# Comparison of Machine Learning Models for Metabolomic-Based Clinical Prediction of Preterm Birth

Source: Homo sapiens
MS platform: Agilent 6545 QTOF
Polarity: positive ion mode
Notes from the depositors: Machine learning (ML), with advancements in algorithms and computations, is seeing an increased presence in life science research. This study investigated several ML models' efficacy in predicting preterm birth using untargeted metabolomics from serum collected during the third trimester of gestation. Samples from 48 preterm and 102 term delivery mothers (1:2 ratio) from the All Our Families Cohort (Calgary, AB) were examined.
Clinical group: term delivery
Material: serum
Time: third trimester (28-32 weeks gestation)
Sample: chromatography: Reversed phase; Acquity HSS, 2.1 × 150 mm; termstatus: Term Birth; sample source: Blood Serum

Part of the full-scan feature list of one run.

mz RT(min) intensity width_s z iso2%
613.180 11.91 2.8e2 8 - -
566.621 11.92 5.4e2 11 - -
133.930 11.94 3.0e2 3 - -
250.178 11.95 3.1e2 5 - -
230.249 11.96 3.2e2 3 - -
282.278 11.96 2.6e2 3 - -
240.233 11.96 2.3e2 2 - -
269.208 11.96 3.4e2 12 - -
312.258 11.98 3.4e2 4 - -
564.606 11.98 1.1e3 16 1 -
378.357 11.99 4.5e2 11 - -
399.306 12.00 2.8e2 4 - -
100.112 12.01 1.2e3 165 - -
492.549 12.02 3.7e2 8 - -
250.178 12.02 3.7e2 13 - -
243.884 12.02 3.2e2 8 - -
460.362 12.03 6.2e2 2 - -
90.976 12.03 3.4e2 3 - -
311.146 12.03 3.4e2 10 - -
369.185 12.04 8.3e2 5 - -
326.161 12.04 3.6e2 2 - -
184.888 12.04 3.3e2 4 - -
485.111 12.06 6.0e2 3 - -
130.159 12.08 4.6e2 161 - -
480.549 12.08 3.5e2 5 - -
247.166 12.10 4.5e2 65 - -
230.248 12.10 3.0e2 7 - -
184.888 12.11 3.0e2 6 - -
282.278 12.12 3.5e2 10 - -
240.232 12.12 3.0e2 2 - -
294.939 12.12 2.3e2 2 - -
399.308 12.13 3.1e2 2 - -
536.575 12.13 4.0e2 10 - -
100.076 12.16 2.9e2 2 - -
105.953 12.17 7.2e2 62 - -
269.208 12.17 3.5e2 8 - -
230.248 12.18 3.1e2 4 - -
109.076 12.19 3.2e2 3 - -
385.167 12.20 6.1e2 3 - -
329.247 12.20 3.3e2 3 - -
441.204 12.20 2.8e2 3 - -
254.247 12.21 4.2e2 43 - -
333.276 12.22 4.4e2 4 - -
314.269 12.23 1.2e3 3 - -
145.985 12.23 3.3e2 7 - -
352.177 12.24 8.2e2 4 - -
133.930 12.24 3.7e2 11 - -
188.978 12.25 3.1e2 2 - -
122.097 12.26 6.9e2 75 - -
311.147 12.26 5.0e2 24 - -
128.963 12.26 2.8e2 4 - -
230.247 12.26 2.6e2 4 - -
162.907 12.27 4.3e2 62 - -
216.922 12.28 3.3e2 2 - -
64.015 12.28 2.9e2 5 - -
134.118 12.29 1.1e3 178 - -
90.976 12.29 2.7e2 3 - -
521.584 12.30 3.2e2 5 - -
119.125 12.30 3.2e2 8 - -
226.217 12.30 2.6e2 2 - -
240.232 12.31 3.0e2 5 - -
430.912 12.31 2.8e2 5 - -
520.580 12.32 7.6e2 12 - -
92.503 12.32 4.0e2 21 - -
201.976 12.33 2.8e2 2 - -
111.020 12.35 5.5e2 99 - -
250.178 12.35 2.9e2 4 - -
90.976 12.35 2.9e2 2 - -
460.268 12.36 8.1e2 18 - -
305.247 12.36 6.5e2 4 - -
133.930 12.36 3.5e2 12 - -
508.580 12.36 7.5e2 8 1 -
429.154 12.36 4.7e2 2 - -
230.248 12.37 3.1e2 6 - -
117.959 12.38 3.9e2 16 - -
355.282 12.38 3.9e2 4 - -
87.936 12.39 3.5e2 3 - -
126.967 12.39 9.6e2 32 - -
381.202 12.39 3.4e2 3 - -
64.015 12.40 2.6e2 2 - -
101.964 12.40 6.1e2 39 - -
115.964 12.41 8.8e2 31 - -
576.331 12.41 3.9e2 5 - -
269.208 12.41 4.0e2 29 - -
430.912 12.41 2.4e2 5 - -
188.978 12.42 4.4e2 11 - -
282.278 12.43 4.0e2 8 - -
185.989 12.43 4.0e2 13 - -
157.083 12.43 2.7e2 1 - -
245.880 12.44 4.9e2 42 - -
294.939 12.44 2.7e2 9 - -
114.956 12.44 7.3e2 30 - -
128.963 12.44 3.8e2 7 - -
116.951 12.44 3.6e2 8 - -
286.906 12.45 4.0e2 8 - -
684.200 12.45 2.5e2 3 - -
142.991 12.45 5.2e2 34 - -
568.565 12.46 8.1e2 8 1 -
682.361 12.46 7.5e2 2 - -
157.084 12.47 3.7e2 3 - -
224.164 12.48 5.8e2 173 - -
659.286 12.48 5.2e2 3 - -
140.068 12.48 5.0e2 3 - -
376.318 12.48 3.5e2 3 - -
266.172 12.48 3.0e2 2 - -
341.159 12.49 8.1e2 4 - -
184.888 12.49 4.0e2 14 - -
427.243 12.49 3.1e2 2 - -
250.178 12.50 3.9e2 3 - -
90.976 12.50 3.7e2 11 - -
100.076 12.50 2.8e2 2 - -
381.202 12.52 5.1e2 3 - -
84.946 12.52 4.6e2 29 - -
117.959 12.53 3.0e2 4 - -
124.964 12.53 2.9e2 6 - -
383.202 12.53 3.4e2 2 - -
282.278 12.54 3.2e2 2 - -
87.936 12.54 3.1e2 3 - -
85.941 12.55 7.0e2 32 - -
187.984 12.55 3.1e2 4 - -
638.607 12.56 3.7e2 8 - -
116.951 12.56 3.3e2 7 - -
141.983 12.57 5.8e2 14 - -
188.978 12.57 4.1e2 16 - -
294.938 12.59 3.8e2 13 - -
549.615 12.60 2.8e2 6 - -
282.278 12.60 3.0e2 2 - -
296.295 12.60 2.6e2 3 - -
286.906 12.62 4.0e2 24 - -
284.910 12.62 1.1e3 21 - -
350.212 12.62 6.6e2 3 - -
548.612 12.65 7.0e2 13 - -
118.086 12.65 2.5e2 3 - -
243.884 12.66 1.1e3 27 - -
536.612 12.67 7.7e2 11 - -
111.020 12.67 3.9e2 3 - -
101.071 12.67 4.0e2 23 - -
614.179 12.68 3.6e2 21 - -
311.146 12.68 2.6e2 3 - -
639.215 12.70 1.1e3 25 - -
184.888 12.71 3.0e2 9 - -
363.182 12.73 5.5e2 3 - -
254.247 12.73 3.3e2 7 - -
226.217 12.74 2.5e2 2 - -
414.326 12.75 5.3e2 204 - -
685.200 12.77 2.9e2 2 - -
111.020 12.77 3.2e2 3 - -
145.985 12.78 3.3e2 3 - -
269.207 12.78 3.0e2 2 - -
640.213 12.78 7.2e2 25 - -
431.383 12.80 2.8e2 3 - -
613.181 12.81 7.6e2 26 - -
84.946 12.81 3.3e2 2 - -
641.212 12.82 3.4e2 21 - -
684.201 12.82 4.6e2 26 - -
552.634 12.83 1.0e3 11 - -
430.912 12.85 4.4e2 116 - -
491.369 12.89 5.8e2 4 - -
111.020 12.89 2.9e2 3 - -
685.202 12.89 2.8e2 5 - -
313.235 12.89 2.5e2 4 - -
269.208 12.90 3.4e2 8 - -
712.232 12.91 3.2e2 17 - -
337.103 12.91 2.6e2 5 - -
559.130 12.93 5.0e2 3 - -
431.383 12.93 7.6e2 3 - -
582.205 12.93 5.3e2 1 - -
216.923 12.96 7.8e2 28 - -
561.412 12.96 6.6e2 3 - -
313.166 12.96 4.3e2 4 - -
398.218 12.96 4.0e2 4 - -
422.180 12.96 3.1e2 4 - -
243.941 12.96 7.6e2 46 - -
437.192 12.96 6.2e2 6 - -
250.178 12.96 5.7e2 6 - -
362.925 12.96 2.7e2 7 - -
585.408 12.97 9.4e2 2 - -
140.068 12.97 6.8e2 4 - -
586.502 12.97 3.8e2 2 - -
184.889 12.97 3.3e2 3 - -
685.434 12.97 2.7e2 4 - -
266.172 12.97 5.7e2 5 - -
294.939 12.97 4.8e2 115 - -
158.964 12.98 1.2e3 114 - -
90.976 12.98 8.8e2 4 - -
449.140 12.98 3.1e2 3 - -
323.145 12.98 2.9e2 3 - -
354.193 12.99 4.4e2 5 - -
218.920 12.99 3.0e2 5 - -
352.896 12.99 3.9e2 6 - -
311.145 13.00 3.1e2 4 - -
337.104 13.01 2.9e2 6 - -
708.509 13.02 4.7e2 21 - -
429.404 13.03 3.8e2 6 - -
640.213 13.03 3.7e2 6 - -
245.879 13.05 3.4e2 4 - -
185.989 13.05 3.1e2 5 - -
286.906 13.06 2.8e2 2 - -
188.978 13.07 3.1e2 2 - -
684.202 13.08 3.9e2 5 - -
